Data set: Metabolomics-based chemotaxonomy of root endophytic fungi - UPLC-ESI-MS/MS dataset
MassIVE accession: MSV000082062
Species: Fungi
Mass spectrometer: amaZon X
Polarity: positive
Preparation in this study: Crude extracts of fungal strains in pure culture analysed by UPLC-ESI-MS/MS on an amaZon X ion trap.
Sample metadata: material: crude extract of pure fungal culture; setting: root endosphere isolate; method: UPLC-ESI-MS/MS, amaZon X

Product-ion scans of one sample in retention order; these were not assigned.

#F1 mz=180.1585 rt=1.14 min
```text
120.128	418,
133.053	257,
138.053	146,
147.985	191,
150.147	107,
151.927	125,
152.904	586,
153.108	75,
158.943	724,
160.002	999,
160.865	149,
162.998	220,
176.959	111
```

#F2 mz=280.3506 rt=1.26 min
```text
120.033	21,
148.096	39,
150.008	27,
153.003	150,
154.013	29,
180.028	999,
181.039	52,
181.987	115,
230.088	41,
249.119	26,
252.090	28
```

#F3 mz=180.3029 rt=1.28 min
```text
109.022	274,
120.020	698,
123.158	301,
148.013	643,
153.037	966,
159.983	999,
160.922	534,
161.152	295,
162.960	197,
163.183	228,
165.022	310
```

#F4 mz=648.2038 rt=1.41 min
```text
298.307	25,
310.969	94,
311.891	31,
318.922	36,
320.081	27,
330.944	28,
332.020	25,
332.885	36,
333.070	29,
333.902	44,
334.954	259,
336.028	30,
340.003	41,
360.981	27,
361.921	137,
362.959	73,
364.960	94,
365.942	34,
389.933	57,
391.005	35,
391.953	999,
392.900	167,
414.989	34,
429.167	31,
440.940	24,
489.082	32,
519.077	36,
520.029	53,
521.017	69,
611.184	33,
612.845	26,
616.872	34,
617.238	31,
629.023	30,
629.915	30,
640.313	27
```

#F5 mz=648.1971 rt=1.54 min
```text
280.903	43,
283.969	37,
294.956	26,
308.010	29,
310.943	37,
311.950	42,
320.003	36,
320.886	26,
332.999	22,
333.967	87,
334.979	164,
335.919	33,
356.875	24,
360.969	29,
361.915	78,
362.963	51,
364.989	89,
389.999	35,
390.955	23,
391.940	999,
392.928	316,
393.959	47,
413.839	23,
440.041	26,
441.048	47,
488.999	38,
518.936	48,
519.911	83,
520.943	48,
536.808	24,
584.113	23,
602.046	30,
617.085	37,
625.410	23,
628.989	56,
638.575	24
```

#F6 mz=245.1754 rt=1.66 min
```text
120.067	999,
123.042	57,
131.022	39,
133.177	39,
134.930	49,
147.108	132,
164.943	244,
171.957	71,
173.024	41,
180.053	41,
183.032	95,
184.928	67,
186.214	74,
186.996	74,
188.978	62,
197.022	39,
199.928	53,
215.109	84,
216.147	83,
217.065	682,
219.865	45,
222.866	81,
225.031	67,
226.041	145,
226.928	102,
227.127	62,
241.959	102
```

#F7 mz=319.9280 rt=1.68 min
```text
133.090	24,
150.171	42,
161.022	32,
161.986	193,
189.922	119,
190.093	36,
191.937	42,
207.020	23,
217.137	65,
229.943	31,
230.898	53,
235.928	23,
245.886	44,
255.897	28,
259.050	26,
262.897	38,
269.048	68,
270.117	35,
272.053	46,
277.078	33,
282.116	22,
283.095	82,
288.033	36,
289.044	32,
290.081	999,
291.113	48,
297.686	42,
297.955	31,
298.804	22,
300.024	37,
300.288	72,
301.108	104,
302.146	63,
303.013	34,
303.834	21,
308.011	57
```

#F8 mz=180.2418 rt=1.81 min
```text
120.046	356,
136.990	287,
148.105	134,
149.018	315,
150.012	464,
152.047	575,
153.112	328,
158.955	584,
159.938	999,
160.987	267,
162.043	199,
166.053	156
```

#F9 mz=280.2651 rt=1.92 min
```text
120.058	29,
148.063	37,
153.019	145,
180.017	999,
181.998	107,
183.098	21,
230.147	33,
248.040	21,
249.064	27,
252.032	35
```

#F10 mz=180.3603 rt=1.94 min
```text
117.053	114,
119.948	733,
120.088	159,
147.896	86,
149.021	288,
152.053	190,
153.040	999,
158.845	102,
159.990	117,
160.962	516,
162.084	255
```

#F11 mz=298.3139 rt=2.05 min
```text
153.097	32,
180.057	580,
182.028	46,
280.070	999,
280.859	21,
281.060	20
```

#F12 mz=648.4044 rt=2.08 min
```text
211.915	40,
283.889	48,
307.871	46,
310.938	56,
311.903	65,
319.982	31,
321.948	56,
333.933	119,
334.963	201,
349.991	48,
351.951	70,
360.919	34,
361.944	133,
362.926	72,
364.971	302,
365.979	34,
390.954	30,
391.905	999,
392.930	378,
393.911	50,
431.085	32,
488.973	65,
493.246	36,
519.895	94,
535.427	35,
554.141	43,
565.866	31,
584.145	39,
588.884	32,
590.262	32,
614.461	31,
626.807	33,
628.974	56,
630.044	40,
630.828	44,
639.383	29
```

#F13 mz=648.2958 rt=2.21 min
```text
310.866	27,
311.975	46,
319.062	30,
319.923	34,
320.924	31,
330.833	31,
331.840	32,
332.956	36,
334.025	85,
334.970	195,
336.056	46,
338.868	32,
351.993	42,
360.934	63,
361.903	64,
362.999	40,
364.949	176,
365.914	38,
389.899	39,
391.002	28,
391.944	999,
392.960	278,
393.894	40,
461.097	47,
488.956	78,
519.062	53,
519.961	48,
520.994	38,
540.855	34,
583.994	32,
588.680	37,
613.050	35,
624.433	29,
627.926	28,
628.515	32,
629.064	34
```

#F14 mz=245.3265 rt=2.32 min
```text
120.105	999,
130.025	46,
131.020	77,
131.998	71,
134.991	46,
141.021	39,
141.835	36,
147.022	54,
151.147	51,
161.132	101,
172.142	64,
173.114	88,
175.074	95,
182.996	99,
190.991	48,
198.147	70,
200.075	108,
208.866	40,
209.061	43,
215.142	91,
216.811	69,
217.102	475,
221.991	124,
225.068	129,
226.039	84,
227.068	114
```

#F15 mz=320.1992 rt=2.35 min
```text
161.994	280,
190.028	152,
191.102	29,
191.912	26,
205.011	21,
209.013	37,
219.084	26,
227.991	23,
245.128	24,
249.053	46,
254.241	24,
257.061	22,
260.959	25,
265.007	45,
268.039	20,
272.129	101,
273.227	29,
283.065	74,
284.124	24,
287.991	27,
290.084	999,
291.107	77,
297.883	31,
300.130	60,
301.090	135,
302.018	78,
303.085	61,
304.057	29,
309.180	21,
318.323	21
```

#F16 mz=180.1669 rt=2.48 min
```text
120.000	404,
122.052	82,
136.958	65,
146.990	254,
149.990	169,
153.066	856,
155.904	87,
157.928	152,
158.900	350,
159.891	999,
160.901	483,
163.864	95,
166.084	80,
177.866	195
```

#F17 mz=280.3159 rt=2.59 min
```text
120.052	23,
148.011	60,
150.024	23,
153.030	122,
154.099	20,
180.025	999,
181.005	37,
182.023	112,
225.091	26,
230.133	25,
248.108	25,
249.127	24,
252.123	28
```

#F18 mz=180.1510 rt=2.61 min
```text
119.935	74,
123.004	212,
136.951	24,
139.031	42,
139.897	39,
146.971	52,
147.995	78,
153.002	329,
154.959	102,
158.931	26,
159.889	999,
160.914	236,
161.990	74,
177.927	59
```

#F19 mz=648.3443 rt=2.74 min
```text
310.919	44,
311.923	59,
320.864	35,
321.936	53,
333.959	95,
334.952	218,
360.913	63,
361.935	131,
362.934	159,
363.932	48,
364.912	162,
365.913	66,
382.414	34,
390.046	42,
390.914	41,
391.932	999,
392.934	230,
393.922	91,
440.106	31,
485.070	36,
489.055	41,
490.040	45,
519.675	39,
519.978	61,
521.052	45,
536.728	46,
550.042	37,
583.999	32,
592.792	31,
602.161	52,
607.808	37,
617.036	77,
621.574	34,
627.711	31,
629.942	58,
631.038	42
```

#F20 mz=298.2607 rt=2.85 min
```text
153.005	53,
180.031	629,
181.027	47,
182.041	31,
278.928	24,
279.180	72,
280.056	999,
281.124	36
```

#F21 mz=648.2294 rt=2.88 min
```text
310.871	31,
321.986	59,
332.054	33,
333.934	76,
334.943	233,
335.931	45,
349.137	36,
360.927	45,
361.930	102,
363.011	52,
364.930	164,
366.959	30,
389.967	35,
391.931	999,
392.914	281,
393.938	49,
404.077	33,
412.970	51,
415.069	37,
430.085	38,
445.024	41,
471.002	35,
484.678	37,
489.123	62,
519.106	86,
520.025	58,
520.833	48,
522.014	30,
564.024	56,
602.694	30,
617.123	47,
622.427	31,
626.700	32,
629.037	63,
629.662	65,
631.044	44
```

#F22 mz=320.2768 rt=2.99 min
```text
150.147	21,
160.036	21,
160.924	24,
161.960	164,
189.980	180,
208.058	29,
232.945	29,
245.180	60,
259.015	23,
259.218	20,
260.930	73,
269.014	32,
272.111	45,
273.913	28,
278.032	40,
283.099	54,
288.809	21,
289.082	54,
290.094	999,
291.126	117,
291.918	24,
296.004	28,
297.006	32,
297.372	20,
301.091	70,
302.191	30,
303.144	32,
304.858	50,
307.858	32,
316.688	33,
317.025	31
```

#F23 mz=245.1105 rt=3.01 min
```text
120.098	940,
120.837	52,
135.022	158,
149.990	70,
152.053	46,
153.987	113,
159.134	170,
163.146	51,
170.950	70,
171.163	40,
178.991	93,
180.808	133,
183.084	209,
185.092	97,
186.104	115,
187.939	43,
200.138	48,
201.084	77,
207.051	109,
215.051	56,
215.938	204,
217.099	999,
219.769	70,
220.057	91,
224.041	145,
224.992	46,
226.127	117,
226.897	136,
227.069	83,
237.970	71
```

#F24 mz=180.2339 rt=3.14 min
```text
109.141	356,
110.019	473,
128.984	121,
153.053	821,
158.880	805,
159.890	999,
160.121	233,
161.035	678,
161.976	296,
165.178	269
```

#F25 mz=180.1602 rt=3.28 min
```text
119.934	175,
122.968	293,
131.084	76,
132.959	69,
149.031	114,
152.979	407,
158.958	157,
159.908	999,
161.005	348,
161.977	183
```

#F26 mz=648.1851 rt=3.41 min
```text
310.947	114,
321.950	56,
332.952	69,
333.992	119,
334.977	231,
336.016	60,
338.084	57,
347.862	64,
361.957	59,
362.994	85,
364.974	210,
387.957	58,
389.891	61,
390.997	64,
391.937	999,
392.896	316,
393.920	53,
489.013	58,
490.023	56,
500.228	55,
519.955	98,
520.239	52,
521.138	76,
573.136	58,
575.147	63,
584.189	55,
585.469	66,
597.178	56,
607.638	78,
616.996	76,
618.924	71,
623.173	60,
628.955	106,
629.261	85,
629.924	86,
640.457	58
```

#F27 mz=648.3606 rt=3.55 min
```text
310.949	55,
311.962	90,
331.969	69,
333.988	116,
334.929	213,
335.980	72,
346.053	47,
361.012	62,
362.006	104,
364.935	94,
389.800	47,
390.939	68,
391.958	999,
392.954	330,
415.818	47,
419.147	47,
441.008	55,
479.522	47,
481.971	53,
489.043	113,
491.557	56,
503.079	49,
519.990	121,
521.101	56,
532.214	62,
534.130	52,
548.863	96,
588.032	65,
598.965	46,
602.678	47,
618.063	99,
623.318	80,
629.004	71,
630.092	100,
630.712	72,
635.118	57
```

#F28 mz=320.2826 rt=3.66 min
```text
161.976	162,
177.117	34,
188.100	64,
189.979	178,
190.993	28,
191.946	32,
199.155	21,
243.188	28,
244.001	29,
244.959	21,
249.180	29,
259.840	34,
267.003	23,
268.933	27,
271.992	47,
277.980	22,
283.159	33,
284.131	35,
289.137	20,
290.076	999,
291.138	190,
292.054	23,
300.105	32,
301.151	114,
302.037	111,
303.085	28
```

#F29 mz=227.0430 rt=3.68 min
```text
108.956	59,
131.147	57,
135.019	92,
141.053	78,
150.997	155,
154.927	40,
155.991	46,
157.178	43,
161.147	72,
166.035	63,
167.013	999,
183.066	675,
183.929	130,
189.116	149,
199.053	76,
203.928	44,
207.074	251,
209.047	547,
222.748	54
```

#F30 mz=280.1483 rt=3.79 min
```text
109.050	21,
120.103	35,
137.011	22,
138.104	25,
147.967	28,
150.095	20,
153.034	120,
162.028	24,
180.021	999,
182.023	110,
238.067	29,
249.091	59,
252.091	72,
255.926	25,
260.104	34,
261.107	38,
262.024	40,
262.992	21,
264.979	24
```

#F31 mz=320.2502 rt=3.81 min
```text
161.976	285,
165.055	25,
189.992	133,
191.068	21,
191.977	50,
198.145	23,
207.110	26,
209.206	52,
212.995	25,
226.834	22,
229.991	43,
230.999	31,
257.089	20,
266.041	24,
272.025	85,
281.900	22,
282.741	22,
283.205	43,
285.992	23,
286.992	40,
288.087	30,
290.079	999,
291.074	128,
293.136	33,
295.791	23,
296.929	42,
300.023	56,
301.079	160,
302.071	83,
304.061	35,
306.951	21,
308.039	31,
314.959	32,
317.262	33
```

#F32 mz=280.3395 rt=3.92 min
```text
120.028	29,
125.102	22,
147.995	58,
150.154	44,
153.052	124,
180.043	999,
180.963	23,
182.034	133,
187.102	21,
230.081	42,
248.107	28,
249.094	25,
252.039	55,
261.005	35,
262.134	25
```

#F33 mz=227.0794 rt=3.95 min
```text
100.064	166,
111.038	61,
112.959	77,
122.970	73,
134.996	70,
147.022	60,
151.053	70,
167.007	999,
167.999	178,
169.022	100,
178.209	65,
181.142	93,
182.988	986,
183.170	179,
183.959	142,
187.803	85,
194.974	60,
207.122	321,
209.077	484,
210.181	126,
219.960	72,
225.213	59
```

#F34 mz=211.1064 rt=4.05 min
```text
108.896	37,
112.085	61,
127.086	156,
129.021	38,
137.146	33,
138.103	413,
153.046	25,
155.116	176,
163.022	39,
165.147	144,
166.114	170,
167.079	283,
168.147	24,
168.928	115,
170.084	52,
181.152	86,
183.138	999,
191.114	267,
193.087	161,
193.913	40,
194.099	71
```

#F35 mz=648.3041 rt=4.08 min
```text
283.950	78,
310.920	87,
311.869	64,
332.896	70,
333.930	111,
334.932	264,
348.940	80,
351.999	61,
361.862	125,
362.891	128,
364.930	160,
391.929	999,
392.841	238,
436.942	63,
437.964	58,
458.166	61,
489.027	72,
490.091	66,
519.915	146,
568.917	97,
573.462	59,
587.037	67,
589.677	69,
601.016	77,
601.432	65,
607.032	82,
611.139	99,
611.996	72,
612.181	65,
617.168	76,
626.741	68,
628.954	104,
629.173	100,
629.997	58,
630.890	82,
631.230	87
```

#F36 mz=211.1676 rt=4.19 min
```text
110.117	349,
114.147	208,
125.084	174,
152.959	386,
161.084	210,
165.959	224,
166.897	218,
167.086	681,
175.068	223,
181.096	999,
183.114	639,
191.080	721,
191.978	616,
193.214	216,
195.052	148,
207.897	558
```

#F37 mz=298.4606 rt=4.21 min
```text
153.021	40,
180.040	493,
181.119	23,
182.020	31,
280.038	999,
281.028	34
```

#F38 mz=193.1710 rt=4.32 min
```text
117.053	618,
123.147	419,
131.896	168,
133.078	572,
135.146	244,
147.115	351,
149.927	119,
151.053	561,
151.865	144,
152.866	201,
164.066	999,
165.053	431,
175.116	450,
190.959	846
```

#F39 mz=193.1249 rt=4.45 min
```text
107.120	355,
115.116	782,
117.116	575,
120.053	300,
130.990	359,
145.942	999,
148.147	516,
149.925	553,
161.022	836,
163.084	300,
168.865	625,
173.022	371,
175.004	957,
191.022	302
```

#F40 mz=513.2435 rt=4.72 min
```text
234.968	57,
235.974	56,
278.966	52,
325.043	79,
340.821	48,
344.946	59,
348.111	47,
353.996	186,
355.012	152,
356.015	148,
368.017	75,
382.035	999,
383.026	262,
383.977	61,
385.035	640,
386.050	467,
387.037	94,
414.425	46,
439.212	58,
454.093	68,
454.553	55,
464.090	181,
465.251	63,
466.135	130,
467.105	60,
469.063	48,
470.110	47,
476.109	75,
482.110	513,
483.114	65,
484.063	122,
484.478	48,
494.096	77,
495.169	92,
496.035	111,
503.597	51
```
